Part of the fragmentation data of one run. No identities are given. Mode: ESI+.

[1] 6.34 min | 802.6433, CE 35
283.2631 100
467.3735 69
637.4709 56
410.2759 55
184.0743 46
220.9119 44
194.2156 42
199.1488 42
266.8099 42
134.8580 39
134.1512 39
167.7991 36
132.9297 35
136.0931 34
120.0360 29
114.8901 28
109.1106 28
100.1063 26
89.0597 25

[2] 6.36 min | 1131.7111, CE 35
1131.7078 100
984.6387 12
724.5051 5
938.6330 3
871.5566 3
853.5515 3
618.2924 3
825.5558 2
446.1709 2
986.3336 2
527.7504 2
366.1314 2
363.1344 2
188.2166 2
178.2288 2
162.1946 2
161.9367 1

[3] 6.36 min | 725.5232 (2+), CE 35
173.4630 100
133.0860 92
177.1125 53
543.4959 42
667.4879 34
1170.8435 17
1145.2567 16
353.2179 15
134.0895 14
727.0270 14
298.2745 13
456.2014 13
410.5547 13
327.2036 13
589.6019 12
253.3183 12
283.7928 11
198.4984 11
189.9846 11
161.3900 11
197.8937 10
267.6971 10
160.6074 10
138.8703 10
128.0861 8

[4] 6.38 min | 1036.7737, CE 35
133.0861 100
901.5836 79
787.6495 32
264.8433 31
432.7023 30
827.7590 30
269.7018 26
162.0326 25
219.7950 24
177.1137 24
162.0538 22
114.8714 16

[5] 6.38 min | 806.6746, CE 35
231.1709 100
531.4537 63
503.4592 57
761.6168 48
648.5329 41
733.6216 23
344.2555 15
662.5486 15
185.1653 14
549.4642 12
213.1604 12
413.2771 8
548.4799 7
630.5210 7
390.3751 6
418.3704 6
132.1022 5
374.3792 5
186.1493 5
227.1760 4
602.5269 4
199.1811 4
184.0737 4
485.4482 4
155.1183 4
743.6109 3
616.5387 3
806.6772 3

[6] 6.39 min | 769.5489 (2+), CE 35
173.4598 100
133.0860 84
177.1124 38
769.5485 18
221.1386 14
199.1252 11
341.3424 10
1004.6221 9
1168.8538 8
385.3693 8
131.0705 8
376.4326 7
1136.7042 7
1120.3838 7
218.0545 6
372.1053 6
207.6414 6
165.8421 5
137.1802 5
169.2689 5
142.6651 5

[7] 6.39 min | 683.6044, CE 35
89.0597 100
87.0442 47
177.1130 36
593.5905 35
133.0858 35
620.4489 31
321.6823 31
249.9894 30
681.7828 29
415.0693 28
586.2552 28
286.3206 28
153.1267 25

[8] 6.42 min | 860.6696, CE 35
725.5580 100
133.0861 79
666.4846 70
542.4918 55
844.6434 44
177.1127 32
541.4431 29
291.0581 28
266.9252 27
403.8712 27
829.4644 27
475.2103 25
396.1233 23
419.0293 23
212.0511 23
451.2955 22
163.2123 20
143.8709 19
90.0632 16
101.1106 13
102.0892 13

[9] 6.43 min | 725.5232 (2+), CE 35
543.4953 100
667.4876 92
173.4604 45
133.0859 26
727.5649 20
542.4919 18
177.1122 12
146.9817 11
668.4857 11
544.4995 9
666.4827 8
961.5993 7
1006.6251 6
1107.6682 6
401.1971 6
1124.5287 6
258.8499 6
336.9516 6
319.7704 6
388.2815 6
318.0211 5
134.0894 5
151.9758 5
215.8691 5
144.6445 4
138.0376 4
126.0117 4

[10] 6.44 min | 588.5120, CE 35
588.5103 100
570.4995 3
133.0861 2
161.1326 1
303.8030 1
89.0598 1
575.8365 1
89.0158 1
286.6953 1
245.9599 1
139.1427 1
393.4624 1
127.0042 1
101.0168 1
435.1495 1

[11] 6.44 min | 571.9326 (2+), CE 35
173.4617 100
133.0861 60
555.4389 36
177.1125 17
134.0894 15
178.1157 13
554.5476 12
373.2352 12
563.9157 11
371.2296 10
199.6272 10
684.6553 10
700.1406 9
610.3868 8
492.6152 8
361.9153 8
243.6541 7
239.1492 7
195.1240 7
171.8958 7
186.0234 7
157.9632 7
140.7923 6
150.0305 6
148.2491 6
173.2681 6
124.2411 5
121.0771 5

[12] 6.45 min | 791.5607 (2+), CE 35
604.5392 100
725.5579 20
793.5884 14
184.0737 14
666.4855 11
542.4922 10
793.4957 10
793.6807 10
173.4624 10
776.6358 9
603.5359 9
245.1862 7
663.5518 7
532.4560 4
147.3607 4
504.4610 3
198.9747 3
340.2928 3
531.4542 3
265.2532 2
147.3502 2
748.6382 2
246.1905 2

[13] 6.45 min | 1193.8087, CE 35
259.1696 100
260.1731 35
203.1070 19
188.0832 5
570.6205 4
423.9054 4
495.7278 4
302.2281 4
204.1099 3
191.7803 3
131.9502 3
127.9916 3
124.0789 2

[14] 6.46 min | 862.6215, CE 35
264.2690 100
208.2063 81
520.5098 79
844.6152 38
133.0860 32
226.2170 28
502.5016 22
662.5593 17
508.0754 15
374.7184 15
393.8313 15
298.8674 15
412.7635 15
222.0819 14
435.2713 13
164.9201 13
114.1340 10
125.0297 10

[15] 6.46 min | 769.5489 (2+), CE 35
133.0860 100
177.1124 49
173.4609 37
221.1387 30
769.5486 21
761.5368 16
580.5305 13
385.3695 12
341.3418 11
175.0966 11
283.1752 11
1168.8601 11
1004.6260 11
221.6404 10
199.1255 10
1048.6461 10
265.1655 10
1345.9583 10
1257.8988 10
309.1914 9
1124.8253 9
131.0704 9
872.5383 9
251.6653 8
134.0893 8
161.1174 8
1300.9276 8
1301.9277 7

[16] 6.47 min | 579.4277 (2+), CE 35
133.0860 100
173.4595 95
177.1125 44
221.1388 29
199.1253 19
562.3727 16
313.3106 16
561.4890 16
965.7242 13
353.2186 13
696.4415 13
117.0911 12
450.2740 12
635.3847 12
828.5099 11
876.6552 10
538.9592 10
916.8897 10
450.7802 9
213.8991 9
223.2443 8
229.6517 8
332.3763 8
322.8379 8
159.9653 8
203.8918 8
111.1171 7
170.5037 7

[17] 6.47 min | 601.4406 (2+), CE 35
173.4568 100
133.0860 86
177.1124 35
173.4665 35
417.2602 15
199.1256 14
117.0911 14
134.0894 13
221.1382 13
313.3106 11
416.2573 9
229.6519 9
178.1156 8
593.4298 8
585.4484 8
221.6413 8
472.7913 8
617.9294 7
226.0020 7
178.2563 7
337.1972 7
194.2036 6
491.6178 6
358.3421 6
321.3133 6
286.6891 6
229.6384 6
413.2881 6

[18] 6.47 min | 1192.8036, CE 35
259.1697 100
203.1070 18
188.0836 5

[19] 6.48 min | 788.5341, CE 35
89.0597 100
133.0860 97
177.1123 66
788.5266 57
369.1400 37
256.0367 33
178.0181 31
165.0914 30
95.0856 27
123.0313 27
141.8486 26

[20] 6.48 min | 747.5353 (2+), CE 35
173.4588 100
133.0860 99
177.1123 36
341.3434 16
221.1388 16
739.5218 16
199.1257 11
730.5381 11
457.5219 10
309.1907 10
265.1647 10
1168.8676 10
695.0107 9
350.2182 8
175.0966 8
717.1005 8
649.0744 8
300.4767 8
322.2798 8
217.9184 7
212.8635 7
215.7653 7
150.0388 7
233.8330 7
195.8056 7

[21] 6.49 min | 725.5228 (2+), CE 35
543.4951 100
133.0861 84
667.4874 83
173.4631 81
177.1125 56
625.3948 33
134.0895 28
147.3617 27
221.1390 26
147.3528 24
1126.8326 17
542.4905 15
327.2013 14
727.5703 14
846.2990 14
707.1147 13
147.3418 13
147.3719 13
146.9819 12
147.4092 11
515.0770 11
212.1780 11
185.2699 11
288.8439 10
159.8082 10
149.5339 10
161.1189 9
159.5505 9

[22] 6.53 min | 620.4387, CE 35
620.4428 100
89.0597 22
603.4106 18
133.0859 18
233.1902 16
277.2166 15
491.2906 14
165.0912 13
227.2007 10
121.0649 8
177.1121 8
201.9212 7
205.0069 7
95.0855 7
325.7726 6

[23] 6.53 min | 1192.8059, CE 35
259.1697 100
203.1071 17
188.0839 4

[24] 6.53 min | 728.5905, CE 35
184.0750 100
86.0971 10
125.0008 7
89.0604 4
133.0867 2

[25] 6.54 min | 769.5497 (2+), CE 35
133.0860 100
173.4581 87
177.1124 59
221.1389 37
769.5531 33
761.5395 15
1168.8381 13
1169.8522 12
397.2445 12
385.3671 11
341.3436 11
297.3153 11
1257.9073 11
1137.6971 10
131.0707 10
353.2176 9
611.6787 8
237.5918 8
1046.6495 8
309.1917 8
441.2709 8
214.3310 7
232.6248 7
265.7213 7
234.3602 7
237.2325 7
226.6048 7
214.3430 7

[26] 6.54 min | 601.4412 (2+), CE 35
133.0860 100
173.4556 60
173.4653 49
177.1126 42
147.3521 40
417.2599 35
147.3616 35
134.0895 25
584.5967 25
147.3431 22
453.7784 20
585.4487 19
1043.7830 19
415.2222 19
410.5586 18
728.8513 17
652.4150 17
118.5352 15
147.3730 15
147.3915 15
449.8484 15
183.8984 14
161.1176 14
147.3824 14
117.0910 14
141.8853 12
148.5711 12
127.2034 12

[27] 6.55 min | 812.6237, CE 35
812.6248 100
734.1852 37
606.9470 35
218.1128 31
215.8184 31
669.8160 31
366.2379 31
317.2287 30
570.6576 29
133.0863 27
141.0863 22
112.8441 18
89.0598 16
102.0096 15
87.9324 14
88.0825 12

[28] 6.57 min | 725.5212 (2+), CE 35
625.3938 100
173.4621 96
133.0861 79
569.3298 36
727.5493 36
624.3902 35
177.1125 30
681.4551 26
512.2655 23
513.2682 23
568.3267 21
457.2057 20
364.1757 18
221.1383 16
149.0964 15
727.0264 14
586.5202 13
222.1432 13
935.6434 12
456.2036 11
199.1254 11
283.1752 11
783.6914 11
163.8741 11
365.1796 11
512.3748 11
708.5820 11
544.3518 11

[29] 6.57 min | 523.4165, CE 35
523.4166 100
97.1012 32
89.0598 31
111.1168 29
83.0856 27
71.0856 25
245.1184 16
133.0862 15
221.9445 13
451.5517 12
473.1496 12
168.9101 12
323.7490 12
85.1013 12
160.0659 11
498.5776 11
143.1077 11
403.0096 11
217.9919 11
197.0190 10
101.8554 10

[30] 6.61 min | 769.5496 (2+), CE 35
133.0860 100
173.4591 84
177.1125 53
221.1387 35
769.5472 34
488.4115 30
341.3424 20
385.3690 17
229.6517 11
696.5375 10
175.0968 10
1169.8556 10
761.5374 9
134.0894 9
243.1527 8
1080.7944 8
309.1917 8
1212.8628 8
397.2437 8
131.0706 7
265.1661 7
161.1171 7
199.1259 7
960.5896 7
1345.9542 7
184.0735 7
211.0696 6
633.9509 6

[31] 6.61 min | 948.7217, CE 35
133.0861 100
932.6965 43
177.1120 40
922.4100 38
880.8703 37
691.1867 37
724.7598 37
600.7445 35
569.6930 34
342.3472 34
136.8337 26
111.8802 24
113.9171 22
100.8903 18

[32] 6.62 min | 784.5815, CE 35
184.0736 100
305.7632 56
365.4516 52
544.1276 51
594.3182 44
238.8830 44
271.2014 43
89.0597 38
162.0828 38
490.9626 37
116.0133 30
101.9888 28
101.9851 26
88.8810 25
88.8741 22
91.0078 22

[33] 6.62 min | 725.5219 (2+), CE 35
133.0860 100
173.4629 95
624.3901 50
177.1124 27
221.1388 23
173.4535 23
341.3417 20
725.5171 18
456.2040 17
199.1254 16
265.1643 14
1257.9036 13
567.3246 13
399.1378 12
1360.6090 12
960.5983 12
131.0703 12
385.3694 11
397.2440 11
717.0056 11
1067.7760 11
450.9892 10
980.7151 9
507.6827 9
483.6490 9
237.3646 9
359.8467 9
192.9445 8

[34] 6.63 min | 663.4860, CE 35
137.0460 100
495.2672 30
607.3928 22
551.3295 19
439.2044 17
383.1424 13
327.0790 11
537.9318 2

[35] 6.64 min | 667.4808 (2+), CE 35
173.4575 100
133.0860 87
147.3544 51
147.3653 33
177.1123 32
147.3457 23
147.3748 21
669.4199 21
659.9713 20
147.3352 20
175.9935 19
882.2377 18
203.3232 17
313.6997 17
162.4656 16
240.7293 16
150.4124 15
235.8523 15
178.1167 15
246.1983 15
225.1531 14
179.2943 14

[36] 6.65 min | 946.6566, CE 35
133.0861 100
410.2598 49
780.6330 46
374.1641 45
276.1129 45
298.3207 45
267.2380 45
529.5703 43
304.0298 41
380.0886 41
155.1924 39
177.9100 37
126.0761 33
120.1552 27
99.1304 26

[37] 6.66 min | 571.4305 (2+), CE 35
173.4627 100
133.0861 64
555.4384 35
373.2348 29
177.1123 27
134.0894 25
372.2337 21
371.2292 20
221.1385 18
573.3656 18
554.3487 13
573.4927 13
429.2686 12
476.4727 12
980.6985 11
435.8584 11
1019.7269 10
478.3643 10
217.7281 9
212.4917 9
143.7504 8
143.5260 8
125.1549 8
135.1959 7
121.7470 7
115.5395 7
118.0944 6

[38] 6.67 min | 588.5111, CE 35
588.5098 100
89.0596 4
328.0755 2

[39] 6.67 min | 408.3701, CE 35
89.0597 100
195.1234 85
196.1267 50
80.9481 43
71.0856 37
133.0860 36
242.2205 36
178.1392 31
90.9767 30
285.7621 29
187.8299 29
102.8880 28
195.0359 28
192.8794 28
132.1724 26
334.1854 26

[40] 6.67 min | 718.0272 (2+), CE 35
549.4889 100
170.0578 19
173.4638 12
184.0736 9
147.3571 7
133.0857 6
173.4546 6
147.3674 4
147.3468 3
701.5015 3
1393.0332 3
147.3779 3
615.3452 3
1432.3351 3
461.1939 3
562.9010 3
450.6028 3
285.7576 3
178.4061 3
535.0921 3
524.9621 2
310.4271 2
198.0593 2
356.1457 2
659.5031 2
168.5800 2
147.3864 2
153.5245 2

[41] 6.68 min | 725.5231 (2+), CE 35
173.4583 100
133.0861 79
177.1125 38
221.1390 17
199.1249 17
173.4674 13
1036.7755 12
717.5105 12
1125.8289 11
265.1645 11
1328.6946 10
916.5724 10
872.5464 10
417.1884 9
487.0114 9
334.8387 9
311.7831 8
229.1077 8
341.3431 8
354.5740 8
260.2199 7
146.0942 7
172.7962 7
134.0891 6
135.1429 6
127.0757 6
131.1612 6
124.0814 5

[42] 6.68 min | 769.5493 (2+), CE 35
173.4577 100
133.0861 90
177.1124 44
221.1390 31
761.5385 17
769.5490 16
173.4671 16
761.0370 13
199.1256 13
341.3417 12
634.4092 11
353.2174 11
648.4343 8
131.0706 7
693.4702 7
175.0965 7
882.5095 7
155.0991 7
608.5144 7
221.6404 7
158.1973 7
706.3163 7
236.3789 6
272.4788 6
134.0889 6
217.4297 6
178.1166 6
161.1177 6

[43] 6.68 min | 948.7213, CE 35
133.0862 100
177.1128 83
756.3026 66
584.8203 51
325.2510 50
257.3017 49
284.1504 46
187.8898 43
97.0826 29
95.1002 25

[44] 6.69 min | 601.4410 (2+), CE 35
584.5974 100
133.0861 87
173.4639 77
177.1122 31
173.4543 31
313.3115 16
221.1385 16
317.2964 14
134.0894 13
417.2601 11
243.1519 10
799.5968 10
199.1257 10
353.2169 10
593.4270 9
472.7921 9
695.5366 8
361.0189 8
288.1987 7
161.4465 7
122.5491 7
170.5878 6
178.5434 6
122.3538 6
119.9174 6
157.1594 6
121.9548 6
118.8087 5

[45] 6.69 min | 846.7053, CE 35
245.1867 100
557.4681 85
688.5639 83
529.4740 74
773.6544 51
358.2703 27
575.4781 27
801.6500 22
477.2314 20
330.7323 19
548.4861 18
378.2209 18
273.8996 16
111.0721 13
111.9651 12
100.8804 11

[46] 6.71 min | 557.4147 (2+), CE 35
173.4615 100
133.0861 51
429.3336 33
177.1125 23
372.2329 17
373.2346 16
559.5203 16
559.3823 16
541.4247 13
559.4254 13
811.2962 11
865.7749 11
211.4098 9
261.0766 9
260.6849 9
210.5213 9
168.0575 8
255.4180 8
700.8375 8
188.8344 8
149.8711 7
148.1002 7
142.6969 6
106.5919 5

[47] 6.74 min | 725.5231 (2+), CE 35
173.4634 100
133.0861 76
177.1123 48
173.4542 29
718.0165 22
718.5114 17
354.2214 16
341.3439 15
727.0355 15
837.4460 14
134.0894 14
239.1493 14
1029.9580 14
266.2616 13
245.9683 13
829.9017 13
211.6886 12
641.3398 12
131.0704 12
236.7838 11
210.7939 11
136.8201 11
145.4923 11
135.1161 11
198.7647 10
150.9523 10
139.5488 9

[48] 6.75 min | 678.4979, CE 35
152.0569 100
678.4955 90
660.5732 13
563.5060 6
89.0597 4
219.9817 4
554.9194 4
235.9396 4
507.5367 3
340.7253 3
143.9883 3
486.2384 3
257.0144 3
119.8399 3

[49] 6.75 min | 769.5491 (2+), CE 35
133.0862 100
173.4563 85
177.1125 55
173.4658 42
769.5490 29
221.1391 25
385.3687 21
341.3430 21
1301.9393 14
828.5134 14
855.5128 14
1207.2618 14
199.1259 12
459.4380 12
761.5469 12
1180.7640 11
979.0049 11
323.6916 11
645.3879 10
208.5292 10
256.7207 10
167.2240 9
161.5479 9
217.0960 9

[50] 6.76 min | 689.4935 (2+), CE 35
549.4889 100
575.5051 6
133.0859 5
173.4634 5
177.1124 4

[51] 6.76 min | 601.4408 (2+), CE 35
173.4616 100
133.0860 88
584.5981 51
177.1124 43
584.5426 34
134.0896 22
221.1392 18
314.3615 13
201.9011 13
507.2498 13
261.4262 13
239.1508 13
468.0688 12
366.1552 12
262.8011 12
841.1768 11
297.7709 11
302.7951 11
236.5628 11
206.7952 11
199.1262 10
140.1419 9
137.8687 9
134.6492 8
152.7593 8

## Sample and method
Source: Homo sapiens
Acquired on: Obitrap ID-X Tribrid
This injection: time: 219 days post-mortem; decomposition stage: Skeletonised; clinical group: deceased body donor; material: tibial bone; method: reversed-phase C18, positive ESI, lipidomics
Project: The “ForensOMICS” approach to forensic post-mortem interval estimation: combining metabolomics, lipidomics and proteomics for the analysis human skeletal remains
